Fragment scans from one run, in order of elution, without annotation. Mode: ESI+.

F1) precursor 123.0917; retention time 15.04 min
59.930 5
60.938 5
76.933 1
77.941 4
81.070 2
83.060 1
90.948 1
93.936 7
94.944 5
95.951 3
106.943 36
107.945 2
108.959 20
109.966 2
111.946 1
113.019 2
120.959 3
123.093 100

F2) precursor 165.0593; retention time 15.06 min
70.980 16
84.960 100
87.994 10
88.990 10
91.940 18
102.009 16
102.970 14
104.948 67
106.004 10
106.964 67
119.019 14
120.020 86
120.980 11
121.016 42
122.958 11
134.036 12
138.031 18
152.969 16

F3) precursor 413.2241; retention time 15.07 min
56.965 42
189.015 5
269.178 5
271.195 3
287.190 7
289.205 5
301.140 15
317.146 7
335.156 13
353.166 100
354.171 6
367.185 17
371.177 90
372.180 5
385.191 16
389.189 5

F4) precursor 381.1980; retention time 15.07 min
56.965 54
70.980 5
80.948 10
218.091 4
257.143 8
269.180 5
275.152 7
287.190 12
289.205 5
317.150 6
323.162 55
335.160 19
335.243 4
353.166 100
354.168 5
367.107 5
367.178 13
371.176 85

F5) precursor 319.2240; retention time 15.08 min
145.064 4
191.014 4
223.155 6
241.163 9
253.089 5
259.175 66
260.178 8
271.099 6
273.116 27
273.191 20
277.186 100
278.188 13
287.132 6
287.206 4
291.126 42
291.202 25
305.142 5
309.135 3

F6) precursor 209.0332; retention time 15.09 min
84.960 100
98.986 4
100.958 5
102.970 14
120.980 4
144.984 7
162.959 4
162.995 24
177.010 6
181.004 3

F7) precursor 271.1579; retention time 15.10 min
56.965 8
57.070 3
81.070 4
84.960 10
95.085 5
97.101 3
109.101 5
123.117 3
224.966 12
225.221 21
239.131 11
242.978 4
253.216 5
257.142 100
258.146 5

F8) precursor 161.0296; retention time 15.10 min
96.938 10
97.004 5
113.019 13
114.949 5
115.015 100
119.017 3
127.035 42
129.030 97
132.959 5
133.025 13
146.974 7
147.015 6
147.041 9

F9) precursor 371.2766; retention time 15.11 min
60.081 2
73.047 3
84.959 1
90.976 1
91.057 5
266.998 1
268.264 5
268.976 1
285.010 5
311.194 1
321.212 1
325.217 1
329.213 2
339.186 4
355.070 4
356.069 1
357.196 2
371.276 100

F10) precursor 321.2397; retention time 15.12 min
56.965 3
71.952 2
84.959 2
95.085 2
173.079 3
174.990 1
189.006 1
247.122 4
261.178 2
265.133 2
275.129 4
279.190 4
290.108 2
293.136 11
294.127 2
307.155 1
311.143 1
321.238 100

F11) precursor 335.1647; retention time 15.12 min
84.959 4
90.976 5
95.085 3
109.101 5
166.953 4
204.085 8
239.130 13
257.142 100
271.154 9
275.152 88
289.170 13
293.150 7
303.135 6
303.227 3
321.214 3

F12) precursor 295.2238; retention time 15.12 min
60.081 64
84.960 8
90.977 3
98.984 6
174.899 5
190.873 3
192.911 5
208.882 6
226.895 5
236.879 6
248.900 12
250.896 6
254.887 6
266.912 7
268.906 6
280.921 5
281.915 4
295.225 100

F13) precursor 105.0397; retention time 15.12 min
60.044 13
70.065 66
77.009 7
88.076 100

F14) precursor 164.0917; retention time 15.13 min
68.982 17
72.937 10
74.953 10
86.993 12
87.972 17
88.968 24
90.948 9
99.935 82
101.008 44
104.963 45
117.946 63
119.019 100
131.961 26
132.958 16
135.957 11
137.029 9
149.972 14
150.969 10

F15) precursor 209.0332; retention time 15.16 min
84.960 100
98.986 3
100.958 5
102.970 14
120.981 3
144.984 7
162.959 4
162.995 24
177.010 6

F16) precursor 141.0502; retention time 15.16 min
82.947 5
95.009 6
96.962 6
99.003 4
113.019 72
123.055 4
127.034 100

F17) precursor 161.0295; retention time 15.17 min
96.938 10
97.004 6
113.019 12
114.948 5
115.014 100
119.017 5
127.034 40
129.030 95
132.959 4
133.025 12
146.974 7
147.015 7
147.041 8

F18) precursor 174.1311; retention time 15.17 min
84.944 3
98.959 31
114.964 3
116.967 2
117.966 2
118.067 6
130.982 2
131.982 4
132.081 11
132.979 2
142.950 5
145.997 2
159.016 4
159.104 3
160.014 33
160.961 9
161.010 17
174.128 100

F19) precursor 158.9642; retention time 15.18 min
72.044 22
81.069 4
90.977 100
94.942 4
99.043 3
103.094 5
110.939 9
112.956 15
113.019 24
114.054 13
126.970 4
127.034 45
128.949 3
130.962 3
131.084 4
132.957 4
144.979 5
145.966 4

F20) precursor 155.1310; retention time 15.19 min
60.081 51
80.993 4
90.903 4
95.008 5
99.003 10
106.943 46
108.959 48
108.987 6
113.019 100
118.942 3
120.959 7
122.975 11
123.003 10
124.954 7
127.002 3
127.034 13
136.954 5
141.014 56

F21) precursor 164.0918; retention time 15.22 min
68.982 17
72.937 10
74.953 9
86.993 12
87.971 18
88.968 25
90.948 8
99.935 87
101.008 44
104.963 45
117.946 61
119.019 100
131.961 26
132.958 16
135.956 11
137.029 10
149.972 14
150.969 10

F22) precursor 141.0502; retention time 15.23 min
82.947 4
95.008 7
96.963 7
99.003 6
113.019 74
123.055 3
127.034 100

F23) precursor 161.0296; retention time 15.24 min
96.938 10
97.004 5
113.019 12
114.949 5
115.014 100
119.016 4
127.034 41
129.030 96
132.959 5
133.025 11
146.974 7
147.015 6
147.041 8

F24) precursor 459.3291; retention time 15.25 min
51.034 3
51.040 1
60.081 1
114.843 1
259.060 1
301.143 1
313.141 1
323.162 3
341.172 3
371.182 11
371.286 1
372.187 2
389.186 1
399.153 1
413.195 2
417.165 2
431.195 2
459.331 100

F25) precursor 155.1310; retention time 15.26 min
60.081 54
80.992 4
93.936 4
95.008 7
99.003 9
106.943 48
108.959 49
108.990 4
113.019 100
118.942 5
120.959 7
122.975 12
123.003 11
124.954 6
127.002 4
127.034 14
136.954 5
141.014 57

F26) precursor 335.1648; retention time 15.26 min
204.086 45
216.996 100
275.150 39
303.145 54
303.227 52

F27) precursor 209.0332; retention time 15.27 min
84.960 100
98.986 3
100.958 5
102.970 15
120.981 3
144.983 7
162.959 5
162.995 25
177.007 6
181.003 3

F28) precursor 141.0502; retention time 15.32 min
82.947 3
95.009 7
96.962 7
99.003 4
113.019 74
127.034 100

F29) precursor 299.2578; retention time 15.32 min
57.070 35
69.070 52
71.086 29
81.070 49
83.085 71
85.101 31
95.086 64
97.101 77
99.080 24
109.101 55
111.117 39
113.096 30
123.117 33
135.117 24
245.226 29
253.251 22
263.238 38
299.256 100

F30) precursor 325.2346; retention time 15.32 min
60.081 3
84.960 1
95.011 1
95.084 2
96.989 3
124.050 2
153.052 6
186.826 2
279.923 2
293.199 3
308.295 14
311.192 6
325.236 100

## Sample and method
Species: Mus musculus
Acquired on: Q Exactive HF
Material: pancreatic islets
Study: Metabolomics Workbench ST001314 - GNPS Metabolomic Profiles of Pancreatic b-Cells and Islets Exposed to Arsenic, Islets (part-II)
